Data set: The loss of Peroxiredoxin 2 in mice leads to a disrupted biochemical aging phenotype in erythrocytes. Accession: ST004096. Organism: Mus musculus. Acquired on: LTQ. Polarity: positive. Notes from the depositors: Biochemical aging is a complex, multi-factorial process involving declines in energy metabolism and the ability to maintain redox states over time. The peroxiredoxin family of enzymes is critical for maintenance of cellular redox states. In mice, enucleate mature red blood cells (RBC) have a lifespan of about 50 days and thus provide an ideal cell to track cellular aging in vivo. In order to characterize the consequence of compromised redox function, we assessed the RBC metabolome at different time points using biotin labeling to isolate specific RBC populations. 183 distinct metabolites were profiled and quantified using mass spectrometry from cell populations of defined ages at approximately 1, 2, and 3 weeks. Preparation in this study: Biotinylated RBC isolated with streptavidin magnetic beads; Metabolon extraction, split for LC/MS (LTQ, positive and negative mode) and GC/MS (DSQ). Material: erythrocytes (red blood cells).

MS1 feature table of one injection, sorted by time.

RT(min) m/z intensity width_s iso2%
0.14 295.2 1.3e4 14 -
0.18 278.3 1.5e4 3 -
0.53 394.4 2.1e4 4 -
0.53 166.1 5.1e4 4 -
0.53 120.2 1.7e4 4 -
0.54 119.1 6.2e4 4 -
0.54 164.9 5.4e4 4 -
0.54 139.0 5.3e4 5 -
0.54 234.1 4.7e4 4 -
0.54 149.0 4.6e4 4 -
0.54 138.2 2.6e4 4 -
0.54 179.0 2.0e4 6 -
0.57 133.0 7.3e4 3 -
0.58 356.9 1.1e4 2 -
0.58 173.1 4.1e4 5 -
0.58 155.0 3.4e4 7 -
0.58 141.1 2.5e4 7 -
0.58 239.1 2.1e4 6 -
0.58 289.0 1.4e4 3 -
0.58 305.0 1.1e4 3 -
0.59 372.8 1.5e4 2 -
0.59 444.3 1.2e4 3 -
0.60 298.2 4.6e4 6 -
0.60 156.2 1.6e4 4 -
0.60 472.6 9.7e3 2 -
0.61 514.7 5.2e4 5 -
0.61 362.8 3.3e4 5 -
0.61 430.8 3.0e4 5 -
0.61 817.6 2.0e4 4 -
0.61 597.8 2.0e4 2 -
0.61 154.0 1.8e4 9 -
0.61 427.6 1.4e4 2 -
0.62 177.0 5.2e4 5 -
0.62 396.8 4.3e4 3 -
0.62 108.2 2.8e4 4 -
0.62 718.7 2.3e4 4 -
0.62 668.6 1.9e4 4 -
0.62 742.7 1.8e4 3 -
0.62 380.8 1.7e4 5 -
0.62 565.7 1.6e4 3 -
0.62 140.1 1.4e4 7 -
0.62 760.3 1.1e4 2 -
0.62 838.5 9.9e3 3 -
0.62 700.5 4.8e4 4 -
0.62 428.7 4.8e4 3 -
0.62 934.4 3.7e4 2 -
0.62 208.1 2.9e4 5 -
0.62 681.2 2.9e4 2 -
0.62 892.9 2.0e4 3 -
0.62 936.4 1.7e4 2 -
0.62 830.5 1.6e4 4 -
0.62 275.8 1.4e4 2 -
0.62 708.7 1.3e4 3 -
0.62 726.4 1.2e4 3 -
0.63 818.5 6.3e4 3 -
0.63 732.5 6.0e4 2 -
0.63 850.3 4.3e4 3 -
0.63 582.7 4.2e4 4 -
0.63 526.6 4.1e4 3 -
0.63 650.6 3.6e4 4 -
0.63 706.7 3.3e4 2 -
0.63 765.4 2.9e4 3 -
0.63 901.4 2.6e4 2 -
0.63 968.7 2.4e4 2 -
0.63 950.3 2.4e4 2 -
0.63 952.4 2.0e4 2 -
0.63 588.4 1.8e4 2 -
0.63 848.5 1.6e4 2 -
0.63 520.2 1.5e4 3 -
0.63 986.5 1.4e4 3 -
0.63 566.8 1.3e4 5 -
0.64 866.4 7.4e4 3 -
0.64 850.5 7.1e4 3 -
0.64 580.6 6.8e4 3 -
0.64 512.6 6.6e4 2 -
0.64 800.4 6.6e4 3 -
0.64 209.0 5.9e4 4 -
0.64 734.5 5.9e4 3 -
0.64 664.5 5.5e4 3 -
0.64 360.8 5.2e4 3 -
0.64 749.9 5.1e4 3 -
0.64 716.5 4.9e4 3 -
0.64 748.5 4.8e4 3 -
0.64 882.3 4.5e4 2 -
0.64 688.6 4.2e4 3 -
0.64 784.4 4.1e4 2 -
0.64 741.4 4.0e4 2 -
0.64 665.7 3.9e4 3 -
0.64 596.6 3.8e4 2 -
0.64 852.5 3.6e4 2 -
0.64 613.3 3.4e4 2 -
0.64 683.5 3.1e4 4 -
0.64 876.6 3.0e4 3 -
0.64 774.8 3.0e4 3 -
0.64 884.5 2.8e4 3 -
0.64 718.4 2.7e4 2 -
0.64 740.5 2.7e4 3 -
0.64 841.7 2.4e4 1 -
0.64 892.4 2.4e4 3 -
0.64 920.4 2.4e4 2 -
0.64 530.0 2.4e4 3 -
0.64 786.5 2.2e4 4 -
0.64 859.5 2.2e4 3 -
0.64 736.3 2.1e4 2 -
0.64 909.6 1.9e4 2 -
0.64 809.6 1.8e4 3 -
0.64 806.5 1.8e4 2 -
0.64 792.0 1.6e4 3 -
0.64 523.1 1.1e4 2 -
0.64 928.5 1.0e4 2 -
0.64 137.0 7.2e4 5 -
0.64 632.6 7.1e4 3 -
0.64 594.5 7.0e4 3 -
0.64 648.5 6.9e4 2 -
0.64 442.6 6.3e4 3 -
0.64 681.7 5.9e4 3 -
0.64 816.4 5.4e4 3 -
0.64 678.5 5.2e4 3 -
0.64 276.9 5.1e4 4 -
0.64 768.5 4.5e4 3 -
0.64 814.4 4.3e4 3 -
0.64 639.8 4.3e4 3 -
0.64 672.5 3.9e4 3 -
0.64 689.5 3.8e4 2 -
0.64 690.7 3.7e4 3 -
0.64 893.4 3.7e4 3 -
0.64 604.5 3.5e4 2 -
0.64 799.4 3.4e4 2 -
0.64 680.4 3.4e4 2 -
0.64 532.7 3.3e4 4 -
0.64 292.8 3.3e4 3 -
0.64 723.5 3.2e4 2 -
0.64 696.5 3.2e4 2 -
0.64 724.6 3.1e4 3 -
0.64 554.7 3.0e4 2 -
0.64 756.5 3.0e4 2 -
0.64 836.4 3.0e4 3 -
0.64 428.0 2.9e4 2 -
0.64 758.6 2.9e4 3 -
0.64 638.6 2.9e4 2 -
0.64 605.5 2.9e4 3 -
0.64 764.2 2.8e4 2 -
0.64 606.5 2.7e4 2 -
0.64 657.5 2.7e4 2 -
0.64 433.2 2.6e4 5 -
0.64 444.7 2.6e4 3 -
0.64 588.6 2.6e4 2 -
0.64 623.5 2.5e4 3 -
0.64 572.5 2.4e4 2 -
0.64 858.5 2.4e4 2 -
0.64 870.5 2.4e4 3 -
0.64 528.7 2.3e4 4 -
0.64 935.5 2.2e4 3 -
0.64 926.6 2.0e4 2 -
0.64 628.4 1.9e4 2 -
0.64 898.3 1.9e4 2 -
0.64 762.6 1.8e4 3 -
0.64 904.4 1.7e4 3 -
0.64 536.8 1.7e4 3 -
0.64 634.8 1.7e4 3 -
0.64 538.5 1.7e4 2 -
0.64 843.6 1.7e4 3 -
0.64 509.8 1.4e4 4 -
0.64 916.3 1.3e4 4 -
0.64 772.5 1.3e4 3 -
0.64 542.7 1.2e4 2 -
0.64 482.8 1.2e4 3 -
0.64 458.6 1.1e4 3 -
0.64 515.8 1.1e4 4 -
0.65 484.6 5.3e4 1 -
0.65 584.3 5.2e4 3 -
0.65 213.1 4.1e4 2 -
0.65 729.8 4.1e4 2 -
0.65 301.1 4.0e4 1 -
0.65 654.6 3.9e4 1 -
0.65 621.6 3.9e4 3 -
0.65 317.1 3.8e4 3 -
0.65 332.9 3.8e4 1 -
0.65 417.4 3.8e4 5 -
0.65 720.2 3.7e4 1 -
0.65 348.7 3.7e4 1 -
0.65 578.0 3.7e4 4 -
0.65 436.7 3.3e4 2 -
0.65 820.4 3.2e4 3 -
0.65 536.5 3.1e4 3 -
0.65 801.8 3.1e4 2 -
0.65 264.9 3.0e4 1 -
0.65 486.6 3.0e4 1 -
0.65 651.6 3.0e4 1 -
0.65 528.3 2.9e4 3 -
0.65 674.7 2.8e4 4 -
0.65 660.5 2.7e4 2 -
0.65 652.6 2.7e4 1 -
0.65 607.7 2.7e4 1 -
0.65 594.0 2.7e4 2 -
0.65 590.6 2.5e4 2 -
0.65 810.7 2.4e4 1 -
0.65 702.5 2.4e4 2 -
0.65 531.8 2.4e4 3 -
0.65 634.0 2.3e4 2 -
